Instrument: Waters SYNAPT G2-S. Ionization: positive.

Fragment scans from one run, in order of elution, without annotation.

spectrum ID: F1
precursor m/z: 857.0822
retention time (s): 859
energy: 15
| Mass | Abund |
| --- | --- |
| 70.057 | 0.758 |
| 578.197 | 0.905 |
| 626.595 | 0.989 |
| 682.651 | 0.832 |
| 761.609 | 0.663 |
| 815.338 | 0.884 |
| 817.212 | 0.789 |
| 831.225 | 0.784 |
| 853.710 | 1.000 |
| 854.091 | 0.637 |
$$$$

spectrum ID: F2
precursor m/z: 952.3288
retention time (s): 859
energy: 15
| Mass | Abund |
| --- | --- |
| 459.003 | 0.649 |
| 726.445 | 0.439 |
| 794.444 | 0.488 |
| 826.869 | 0.428 |
| 916.686 | 0.948 |
| 933.663 | 0.446 |
| 933.945 | 0.545 |
| 945.230 | 0.526 |
| 946.336 | 0.610 |
| 952.315 | 1.000 |
$$$$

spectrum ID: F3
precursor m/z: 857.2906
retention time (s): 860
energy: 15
| Mass | Abund |
| --- | --- |
| 568.239 | 0.532 |
| 772.995 | 0.430 |
| 831.346 | 0.565 |
| 838.149 | 0.825 |
| 839.553 | 0.576 |
| 844.597 | 1.000 |
| 849.968 | 0.415 |
| 854.461 | 0.512 |
| 857.287 | 0.822 |
| 857.300 | 0.835 |
$$$$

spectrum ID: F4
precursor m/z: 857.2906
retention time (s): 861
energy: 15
| Mass | Abund |
| --- | --- |
| 661.927 | 0.605 |
| 690.548 | 0.630 |
| 697.430 | 0.608 |
| 816.524 | 0.524 |
| 817.325 | 0.586 |
| 817.603 | 0.626 |
| 818.104 | 0.732 |
| 831.090 | 1.000 |
| 847.653 | 0.608 |
| 852.272 | 0.689 |
$$$$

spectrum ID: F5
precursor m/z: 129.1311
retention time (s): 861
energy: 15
| Mass | Abund |
| --- | --- |
| 84.070 | 0.441 |
| 84.074 | 1.000 |
| 89.031 | 0.788 |
| 111.085 | 0.338 |
| 112.104 | 0.563 |
$$$$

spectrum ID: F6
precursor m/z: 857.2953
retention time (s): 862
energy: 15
| Mass | Abund |
| --- | --- |
| 386.051 | 0.524 |
| 490.330 | 0.697 |
| 677.604 | 0.592 |
| 729.521 | 0.810 |
| 817.231 | 0.680 |
| 817.469 | 0.704 |
| 834.194 | 0.626 |
| 852.583 | 0.975 |
| 854.076 | 0.570 |
| 857.291 | 1.000 |
$$$$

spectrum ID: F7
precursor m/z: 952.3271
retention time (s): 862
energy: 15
| Mass | Abund |
| --- | --- |
| 351.092 | 0.562 |
| 361.714 | 1.000 |
| 894.886 | 0.380 |
| 913.922 | 0.441 |
| 934.673 | 0.562 |
| 934.793 | 0.491 |
| 947.372 | 0.487 |
| 948.699 | 0.637 |
| 952.321 | 0.401 |
| 952.338 | 0.724 |
$$$$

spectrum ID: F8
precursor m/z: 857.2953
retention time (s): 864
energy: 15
| Mass | Abund |
| --- | --- |
| 320.094 | 0.309 |
| 486.445 | 0.321 |
| 607.396 | 0.434 |
| 727.194 | 0.526 |
| 740.233 | 0.478 |
| 746.996 | 0.639 |
| 761.934 | 0.313 |
| 790.502 | 0.374 |
| 831.606 | 0.791 |
| 857.297 | 1.000 |
$$$$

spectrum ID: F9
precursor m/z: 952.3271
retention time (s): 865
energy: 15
| Mass | Abund |
| --- | --- |
| 187.135 | 0.382 |
| 526.989 | 0.323 |
| 569.344 | 0.324 |
| 582.631 | 0.316 |
| 790.007 | 0.423 |
| 918.189 | 0.471 |
| 934.484 | 0.342 |
| 938.270 | 1.000 |
| 950.018 | 0.437 |
| 952.337 | 0.412 |
$$$$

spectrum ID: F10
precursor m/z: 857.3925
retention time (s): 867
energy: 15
| Mass | Abund |
| --- | --- |
| 385.958 | 0.537 |
| 794.159 | 0.741 |
| 810.514 | 0.548 |
| 817.213 | 0.724 |
| 820.092 | 0.560 |
| 840.229 | 0.986 |
| 845.862 | 0.653 |
| 855.691 | 1.000 |
| 855.795 | 0.690 |
| 855.826 | 0.591 |
$$$$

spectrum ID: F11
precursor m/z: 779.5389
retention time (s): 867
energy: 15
| Mass | Abund |
| --- | --- |
| 84.073 | 0.845 |
| 617.569 | 1.000 |
| 655.752 | 0.543 |
| 671.714 | 0.676 |
| 682.654 | 0.767 |
| 699.758 | 0.562 |
| 711.406 | 0.799 |
| 726.639 | 0.890 |
| 729.408 | 0.521 |
| 758.754 | 0.621 |
$$$$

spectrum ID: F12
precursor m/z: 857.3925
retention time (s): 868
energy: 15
| Mass | Abund |
| --- | --- |
| 779.607 | 0.816 |
| 797.446 | 0.365 |
| 805.056 | 0.338 |
| 817.596 | 1.000 |
| 830.834 | 0.379 |
| 831.849 | 0.336 |
| 845.597 | 0.340 |
| 848.066 | 0.394 |
| 850.571 | 0.588 |
| 855.792 | 0.386 |
$$$$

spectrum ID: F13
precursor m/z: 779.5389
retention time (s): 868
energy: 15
| Mass | Abund |
| --- | --- |
| 104.046 | 0.467 |
| 258.103 | 0.311 |
| 330.250 | 0.323 |
| 470.134 | 0.331 |
| 498.337 | 0.311 |
| 620.834 | 1.000 |
| 685.059 | 0.343 |
| 706.736 | 0.533 |
| 725.944 | 0.475 |
| 735.468 | 0.296 |
$$$$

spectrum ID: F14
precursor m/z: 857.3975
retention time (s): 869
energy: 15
| Mass | Abund |
| --- | --- |
| 330.942 | 0.570 |
| 377.398 | 0.613 |
| 515.702 | 0.846 |
| 673.098 | 0.770 |
| 748.689 | 0.540 |
| 804.519 | 1.000 |
| 842.209 | 0.567 |
| 852.104 | 0.630 |
| 855.152 | 0.613 |
| 857.390 | 0.776 |
$$$$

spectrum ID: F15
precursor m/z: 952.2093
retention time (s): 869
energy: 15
| Mass | Abund |
| --- | --- |
| 444.467 | 0.171 |
| 661.421 | 0.195 |
| 721.467 | 0.206 |
| 887.899 | 0.242 |
| 914.859 | 1.000 |
| 931.595 | 0.215 |
| 947.327 | 0.269 |
| 949.159 | 0.280 |
| 949.511 | 0.202 |
| 949.661 | 0.972 |
$$$$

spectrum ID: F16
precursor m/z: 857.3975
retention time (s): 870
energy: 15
| Mass | Abund |
| --- | --- |
| 203.084 | 0.633 |
| 817.088 | 0.339 |
| 845.979 | 0.414 |
| 846.551 | 0.394 |
| 851.569 | 0.489 |
| 852.749 | 0.339 |
| 854.742 | 0.693 |
| 854.985 | 0.505 |
| 855.587 | 0.358 |
| 857.407 | 1.000 |
$$$$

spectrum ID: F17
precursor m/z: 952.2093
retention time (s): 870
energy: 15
| Mass | Abund |
| --- | --- |
| 688.888 | 0.360 |
| 765.504 | 0.309 |
| 795.938 | 0.272 |
| 824.485 | 1.000 |
| 832.972 | 0.405 |
| 889.895 | 0.521 |
| 913.506 | 0.338 |
| 926.197 | 0.272 |
| 928.338 | 0.445 |
| 952.218 | 0.909 |
$$$$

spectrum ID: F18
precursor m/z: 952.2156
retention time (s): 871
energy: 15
| Mass | Abund |
| --- | --- |
| 368.207 | 1.000 |
| 597.243 | 0.247 |
| 851.901 | 0.195 |
| 852.306 | 0.192 |
| 913.540 | 0.187 |
| 915.388 | 0.247 |
| 923.535 | 0.208 |
| 925.513 | 0.433 |
| 926.211 | 0.202 |
| 948.785 | 0.199 |
$$$$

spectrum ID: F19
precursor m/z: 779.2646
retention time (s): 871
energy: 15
| Mass | Abund |
| --- | --- |
| 516.375 | 0.614 |
| 594.334 | 0.408 |
| 662.061 | 0.652 |
| 668.771 | 0.575 |
| 715.234 | 0.446 |
| 742.617 | 0.777 |
| 753.068 | 0.528 |
| 753.177 | 0.712 |
| 758.758 | 1.000 |
| 762.912 | 0.683 |
$$$$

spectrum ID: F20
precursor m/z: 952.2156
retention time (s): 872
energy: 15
| Mass | Abund |
| --- | --- |
| 825.911 | 0.350 |
| 849.054 | 0.387 |
| 851.692 | 0.337 |
| 910.726 | 0.417 |
| 913.489 | 0.412 |
| 920.388 | 0.352 |
| 925.833 | 0.355 |
| 934.112 | 0.362 |
| 949.303 | 1.000 |
| 952.210 | 0.953 |
$$$$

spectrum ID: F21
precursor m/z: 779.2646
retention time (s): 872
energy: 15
| Mass | Abund |
| --- | --- |
| 540.356 | 0.391 |
| 549.526 | 0.380 |
| 596.685 | 0.398 |
| 649.878 | 0.446 |
| 686.022 | 0.442 |
| 709.509 | 0.518 |
| 726.410 | 0.580 |
| 754.994 | 1.000 |
| 757.133 | 0.623 |
| 772.191 | 0.522 |
$$$$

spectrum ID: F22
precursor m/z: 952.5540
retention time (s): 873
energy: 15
| Mass | Abund |
| --- | --- |
| 383.400 | 0.091 |
| 676.786 | 0.179 |
| 833.899 | 0.100 |
| 929.296 | 0.142 |
| 930.528 | 0.086 |
| 933.528 | 0.082 |
| 944.594 | 0.078 |
| 945.748 | 0.078 |
| 946.981 | 0.201 |
| 952.552 | 1.000 |
$$$$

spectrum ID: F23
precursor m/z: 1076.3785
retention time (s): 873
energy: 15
| Mass | Abund |
| --- | --- |
| 309.248 | 0.833 |
| 821.041 | 0.656 |
| 835.261 | 1.000 |
| 888.709 | 0.333 |
| 1062.648 | 0.563 |
| 1065.693 | 0.471 |
| 1066.372 | 0.370 |
| 1068.819 | 0.410 |
| 1074.193 | 0.302 |
| 1076.364 | 0.971 |
$$$$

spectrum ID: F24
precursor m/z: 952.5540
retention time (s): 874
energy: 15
| Mass | Abund |
| --- | --- |
| 576.346 | 0.118 |
| 696.418 | 0.342 |
| 851.898 | 0.118 |
| 882.781 | 0.196 |
| 926.272 | 0.164 |
| 936.969 | 0.165 |
| 948.088 | 0.214 |
| 948.357 | 0.127 |
| 952.545 | 1.000 |
| 952.565 | 0.234 |
$$$$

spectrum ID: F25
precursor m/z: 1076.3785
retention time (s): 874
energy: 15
| Mass | Abund |
| --- | --- |
| 316.228 | 0.923 |
| 610.890 | 0.827 |
| 691.388 | 0.831 |
| 728.316 | 0.736 |
| 787.871 | 0.893 |
| 857.533 | 1.000 |
| 871.457 | 0.869 |
| 1010.014 | 0.724 |
| 1068.153 | 0.893 |
| 1072.386 | 0.908 |
$$$$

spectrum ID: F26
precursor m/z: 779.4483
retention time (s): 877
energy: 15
| Mass | Abund |
| --- | --- |
| 187.139 | 0.552 |
| 334.691 | 0.482 |
| 355.074 | 0.665 |
| 474.766 | 0.678 |
| 481.241 | 0.482 |
| 525.282 | 1.000 |
| 682.638 | 0.972 |
| 694.654 | 0.503 |
| 735.867 | 0.497 |
| 748.847 | 0.573 |
$$$$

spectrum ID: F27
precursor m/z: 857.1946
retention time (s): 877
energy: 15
| Mass | Abund |
| --- | --- |
| 84.035 | 0.512 |
| 84.072 | 0.394 |
| 635.728 | 1.000 |
| 701.308 | 0.594 |
| 726.459 | 0.763 |
| 789.989 | 0.493 |
| 814.828 | 0.536 |
| 825.550 | 0.444 |
| 851.232 | 0.502 |
| 852.196 | 0.459 |
$$$$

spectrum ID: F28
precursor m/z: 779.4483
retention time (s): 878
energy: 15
| Mass | Abund |
| --- | --- |
| 70.057 | 0.683 |
| 72.074 | 1.000 |
| 86.089 | 0.725 |
| 129.094 | 0.812 |
| 343.163 | 0.993 |
| 354.137 | 0.658 |
| 365.224 | 0.611 |
| 538.270 | 0.638 |
| 700.419 | 0.628 |
| 755.694 | 0.691 |
$$$$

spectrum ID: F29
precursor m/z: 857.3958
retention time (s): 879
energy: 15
| Mass | Abund |
| --- | --- |
| 222.123 | 0.154 |
| 246.179 | 0.195 |
| 597.212 | 0.157 |
| 691.320 | 0.156 |
| 735.785 | 0.200 |
| 808.881 | 0.166 |
| 820.095 | 0.170 |
| 854.027 | 0.214 |
| 854.688 | 0.365 |
| 857.394 | 1.000 |
$$$$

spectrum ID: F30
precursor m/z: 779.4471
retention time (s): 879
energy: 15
| Mass | Abund |
| --- | --- |
| 84.073 | 0.252 |
| 281.982 | 1.000 |
| 605.629 | 0.102 |
| 665.352 | 0.095 |
| 678.831 | 0.102 |
| 726.527 | 0.158 |
| 733.401 | 0.116 |
| 747.084 | 0.099 |
| 759.550 | 0.119 |
| 771.455 | 0.127 |
$$$$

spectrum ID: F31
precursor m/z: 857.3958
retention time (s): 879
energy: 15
| Mass | Abund |
| --- | --- |
| 373.190 | 0.560 |
| 635.398 | 0.706 |
| 707.369 | 0.519 |
| 761.396 | 1.000 |
| 767.959 | 0.921 |
| 797.926 | 0.735 |
| 845.464 | 0.585 |
| 845.622 | 0.573 |
| 855.701 | 0.511 |
| 857.407 | 0.677 |
$$$$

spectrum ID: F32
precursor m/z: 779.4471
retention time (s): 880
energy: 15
| Mass | Abund |
| --- | --- |
| 86.089 | 0.620 |
| 449.541 | 1.000 |
| 635.711 | 0.633 |
| 653.081 | 0.690 |
| 669.066 | 0.759 |
| 676.033 | 0.612 |
| 691.391 | 0.584 |
| 740.928 | 0.673 |
| 761.843 | 0.751 |
| 762.650 | 0.547 |
$$$$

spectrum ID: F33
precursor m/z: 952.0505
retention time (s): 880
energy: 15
| Mass | Abund |
| --- | --- |
| 183.969 | 1.000 |
| 770.550 | 0.602 |
| 856.795 | 0.643 |
| 868.594 | 0.558 |
| 878.886 | 0.841 |
| 892.528 | 0.627 |
| 900.203 | 0.500 |
| 934.104 | 0.767 |
| 946.641 | 0.978 |
| 950.440 | 0.510 |
$$$$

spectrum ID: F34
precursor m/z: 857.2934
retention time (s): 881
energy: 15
| Mass | Abund |
| --- | --- |
| 404.390 | 0.168 |
| 482.547 | 1.000 |
| 760.255 | 0.151 |
| 761.439 | 0.225 |
| 774.201 | 0.150 |
| 817.604 | 0.248 |
| 817.716 | 0.309 |
| 846.691 | 0.374 |
| 852.040 | 0.263 |
| 857.285 | 0.290 |
$$$$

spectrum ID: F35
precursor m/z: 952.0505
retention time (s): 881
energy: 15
| Mass | Abund |
| --- | --- |
| 520.305 | 1.000 |
| 577.701 | 0.490 |
| 699.760 | 0.654 |
| 709.876 | 0.474 |
| 891.547 | 0.497 |
| 892.305 | 0.461 |
| 900.781 | 0.507 |
| 941.226 | 0.622 |
| 942.813 | 0.543 |
| 948.839 | 0.477 |
$$$$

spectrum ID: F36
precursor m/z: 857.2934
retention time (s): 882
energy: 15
| Mass | Abund |
| --- | --- |
| 243.072 | 0.813 |
| 575.116 | 0.530 |
| 637.747 | 0.667 |
| 762.833 | 0.803 |
| 794.486 | 0.703 |
| 804.219 | 0.644 |
| 817.469 | 0.548 |
| 837.241 | 0.584 |
| 854.004 | 1.000 |
| 854.279 | 0.767 |
$$$$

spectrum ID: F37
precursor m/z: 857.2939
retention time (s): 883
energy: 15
| Mass | Abund |
| --- | --- |
| 341.295 | 0.970 |
| 509.477 | 1.000 |
| 771.770 | 0.420 |
| 817.858 | 0.586 |
| 831.598 | 0.616 |
| 844.000 | 0.457 |
| 846.242 | 0.373 |
| 852.041 | 0.420 |
| 853.439 | 0.754 |
| 857.291 | 0.919 |
$$$$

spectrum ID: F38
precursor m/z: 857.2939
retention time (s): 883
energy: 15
| Mass | Abund |
| --- | --- |
| 639.957 | 0.649 |
| 682.894 | 0.584 |
| 688.253 | 0.539 |
| 709.917 | 0.674 |
| 725.875 | 0.686 |
| 809.095 | 1.000 |
| 817.475 | 0.947 |
| 834.598 | 0.559 |
| 846.890 | 0.543 |
| 852.782 | 0.968 |
$$$$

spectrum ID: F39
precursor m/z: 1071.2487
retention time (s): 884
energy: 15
| Mass | Abund |
| --- | --- |
| 242.933 | 0.404 |
| 721.061 | 0.317 |
| 901.738 | 0.237 |
| 926.051 | 0.233 |
| 954.325 | 0.240 |
| 1048.091 | 0.332 |
| 1066.603 | 0.695 |
| 1067.673 | 0.248 |
| 1069.720 | 0.450 |
| 1071.246 | 1.000 |
$$$$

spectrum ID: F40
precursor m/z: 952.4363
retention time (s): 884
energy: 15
| Mass | Abund |
| --- | --- |
| 403.199 | 1.000 |
| 481.728 | 0.369 |
| 670.836 | 0.618 |
| 800.135 | 0.927 |
| 910.343 | 0.296 |
| 916.443 | 0.511 |
| 928.220 | 0.484 |
| 933.819 | 0.425 |
| 950.663 | 0.355 |
| 952.440 | 0.676 |
$$$$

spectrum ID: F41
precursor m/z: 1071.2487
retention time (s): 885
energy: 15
| Mass | Abund |
| --- | --- |
| 389.229 | 0.215 |
| 546.271 | 0.322 |
| 577.725 | 0.205 |
| 796.698 | 0.221 |
| 846.487 | 0.251 |
| 867.004 | 0.221 |
| 909.863 | 0.199 |
| 955.773 | 0.194 |
| 1064.005 | 0.227 |
| 1071.243 | 1.000 |
$$$$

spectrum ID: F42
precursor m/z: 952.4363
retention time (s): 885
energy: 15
| Mass | Abund |
| --- | --- |
| 686.299 | 0.279 |
| 725.959 | 0.396 |
| 888.064 | 0.351 |
| 903.054 | 0.348 |
| 919.076 | 0.295 |
| 924.956 | 0.289 |
| 934.119 | 0.319 |
| 941.511 | 0.274 |
| 948.570 | 0.331 |
| 952.441 | 1.000 |
$$$$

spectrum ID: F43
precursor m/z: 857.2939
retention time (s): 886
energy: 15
| Mass | Abund |
| --- | --- |
| 403.357 | 0.328 |
| 790.001 | 0.367 |
| 806.217 | 0.285 |
| 811.756 | 0.288 |
| 817.344 | 0.281 |
| 820.218 | 0.290 |
| 843.215 | 0.285 |
| 852.143 | 0.496 |
| 855.152 | 0.295 |
| 857.292 | 1.000 |
$$$$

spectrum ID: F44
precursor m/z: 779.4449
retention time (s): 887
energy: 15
| Mass | Abund |
| --- | --- |
| 328.254 | 0.268 |
| 627.554 | 0.525 |
| 633.083 | 0.263 |
| 665.308 | 0.535 |
| 706.741 | 0.563 |
| 709.735 | 0.287 |
| 714.084 | 0.191 |
| 726.520 | 0.276 |
| 726.966 | 0.689 |
| 770.361 | 1.000 |
$$$$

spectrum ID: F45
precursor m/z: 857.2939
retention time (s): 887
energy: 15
| Mass | Abund |
| --- | --- |
| 187.139 | 0.245 |
| 695.607 | 0.439 |
| 709.912 | 0.341 |
| 762.091 | 0.264 |
| 776.245 | 0.456 |
| 779.337 | 0.255 |
| 839.652 | 0.277 |
| 847.263 | 0.358 |
| 851.492 | 0.286 |
| 857.293 | 1.000 |
$$$$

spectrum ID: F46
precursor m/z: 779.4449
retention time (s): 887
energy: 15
| Mass | Abund |
| --- | --- |
| 529.646 | 0.433 |
| 568.302 | 0.628 |
| 617.748 | 0.812 |
| 645.519 | 0.548 |
| 661.434 | 0.395 |
| 720.772 | 0.517 |
| 726.641 | 0.560 |
| 750.440 | 0.602 |
| 756.430 | 0.625 |
| 767.501 | 1.000 |
$$$$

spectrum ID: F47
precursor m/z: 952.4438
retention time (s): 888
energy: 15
| Mass | Abund |
| --- | --- |
| 849.276 | 0.133 |
| 861.057 | 0.118 |
| 884.616 | 0.103 |
| 895.382 | 0.121 |
| 914.893 | 0.156 |
| 917.328 | 0.128 |
| 940.769 | 0.133 |
| 941.321 | 0.110 |
| 947.809 | 0.192 |
| 952.442 | 1.000 |
$$$$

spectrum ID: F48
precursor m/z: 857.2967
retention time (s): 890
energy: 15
| Mass | Abund |
| --- | --- |
| 129.095 | 0.843 |
| 149.067 | 0.598 |
| 417.782 | 0.656 |
| 428.224 | 0.762 |
| 502.321 | 1.000 |
| 589.857 | 0.754 |
| 636.699 | 0.623 |
| 707.363 | 0.754 |
| 804.473 | 0.828 |
| 833.147 | 0.803 |
$$$$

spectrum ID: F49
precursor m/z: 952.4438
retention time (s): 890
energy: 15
| Mass | Abund |
| --- | --- |
| 260.102 | 0.419 |
| 480.176 | 0.414 |
| 737.360 | 0.466 |
| 738.691 | 0.508 |
| 791.319 | 0.524 |
| 827.794 | 0.445 |
| 916.500 | 0.770 |
| 929.242 | 0.765 |
| 934.345 | 1.000 |
| 942.844 | 0.461 |
$$$$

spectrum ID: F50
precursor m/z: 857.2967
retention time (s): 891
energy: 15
| Mass | Abund |
| --- | --- |
| 563.871 | 0.856 |
| 643.353 | 1.000 |
| 651.840 | 0.398 |
| 679.064 | 0.520 |
| 682.646 | 0.425 |
| 710.073 | 0.475 |
| 727.601 | 0.481 |
| 824.097 | 0.630 |
| 836.519 | 0.470 |
| 850.424 | 0.448 |
$$$$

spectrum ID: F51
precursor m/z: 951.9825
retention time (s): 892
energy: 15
| Mass | Abund |
| --- | --- |
| 310.281 | 0.562 |
| 407.263 | 0.526 |
| 754.201 | 0.701 |
| 797.455 | 0.406 |
| 912.281 | 0.510 |
| 914.118 | 0.419 |
| 915.402 | 0.406 |
| 923.014 | 0.428 |
| 926.524 | 1.000 |
| 934.112 | 0.831 |
$$$$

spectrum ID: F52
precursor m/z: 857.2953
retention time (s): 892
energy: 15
| Mass | Abund |
| --- | --- |
| 270.759 | 0.812 |
| 777.595 | 0.285 |
| 841.912 | 0.332 |
| 844.441 | 0.393 |
| 844.760 | 0.384 |
| 844.873 | 0.259 |
| 855.049 | 1.000 |
| 855.692 | 0.461 |
| 855.721 | 0.569 |
| 857.301 | 0.722 |
$$$$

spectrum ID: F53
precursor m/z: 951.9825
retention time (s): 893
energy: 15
| Mass | Abund |
| --- | --- |
| 530.584 | 0.469 |
| 833.148 | 0.592 |
| 875.025 | 0.607 |
| 899.523 | 0.557 |
| 901.899 | 1.000 |
| 909.888 | 0.565 |
| 913.726 | 0.660 |
| 942.099 | 0.687 |
| 948.768 | 0.725 |
| 949.858 | 0.717 |
$$$$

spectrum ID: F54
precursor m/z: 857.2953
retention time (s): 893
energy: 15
| Mass | Abund |
| --- | --- |
| 558.321 | 0.435 |
| 645.731 | 0.601 |
| 664.988 | 0.446 |
| 677.868 | 0.449 |
| 714.444 | 0.430 |
| 733.558 | 0.368 |
| 815.223 | 1.000 |
| 817.089 | 0.399 |
| 817.220 | 0.444 |
| 831.880 | 0.443 |
$$$$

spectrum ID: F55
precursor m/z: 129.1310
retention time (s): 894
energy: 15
| Mass | Abund |
| --- | --- |
| 84.071 | 0.312 |
| 85.074 | 0.667 |
| 111.146 | 0.812 |
| 122.141 | 1.000 |
$$$$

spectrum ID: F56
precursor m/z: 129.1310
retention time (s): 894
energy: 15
| Mass | Abund |
| --- | --- |
| 50.359 | 0.354 |
| 59.752 | 0.171 |
| 65.310 | 1.000 |
| 84.073 | 0.293 |
| 95.761 | 0.354 |
| 104.765 | 0.562 |
| 112.095 | 0.183 |
| 112.104 | 0.452 |
$$$$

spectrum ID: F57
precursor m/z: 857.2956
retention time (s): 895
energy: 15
| Mass | Abund |
| --- | --- |
| 736.628 | 0.821 |
| 737.061 | 1.000 |
| 742.233 | 0.344 |
| 748.085 | 0.452 |
| 786.851 | 0.344 |
| 817.098 | 0.414 |
| 844.714 | 0.596 |
| 854.826 | 0.569 |
| 855.499 | 0.588 |
| 855.695 | 0.368 |
$$$$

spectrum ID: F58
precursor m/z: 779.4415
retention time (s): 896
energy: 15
| Mass | Abund |
| --- | --- |
| 84.074 | 0.256 |
| 357.418 | 1.000 |
| 516.795 | 0.456 |
| 566.854 | 0.262 |
| 575.206 | 0.361 |
| 634.384 | 0.321 |
| 726.448 | 0.344 |
| 730.936 | 0.439 |
| 731.396 | 0.505 |
| 745.423 | 0.348 |
$$$$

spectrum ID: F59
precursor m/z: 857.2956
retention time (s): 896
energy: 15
| Mass | Abund |
| --- | --- |
| 640.167 | 0.465 |
| 662.928 | 0.422 |
| 679.407 | 0.422 |
| 691.898 | 0.406 |
| 705.491 | 0.578 |
| 754.820 | 0.765 |
| 800.189 | 0.578 |
| 851.691 | 1.000 |
| 854.029 | 0.487 |
| 855.635 | 0.578 |
$$$$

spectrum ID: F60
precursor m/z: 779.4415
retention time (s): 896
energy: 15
| Mass | Abund |
| --- | --- |
| 84.074 | 0.147 |
| 261.158 | 0.166 |
| 378.930 | 0.323 |
| 554.022 | 0.348 |
| 640.335 | 0.219 |
| 675.611 | 0.161 |
| 706.922 | 1.000 |
| 732.422 | 0.175 |
| 764.478 | 0.148 |
| 773.228 | 0.346 |
$$$$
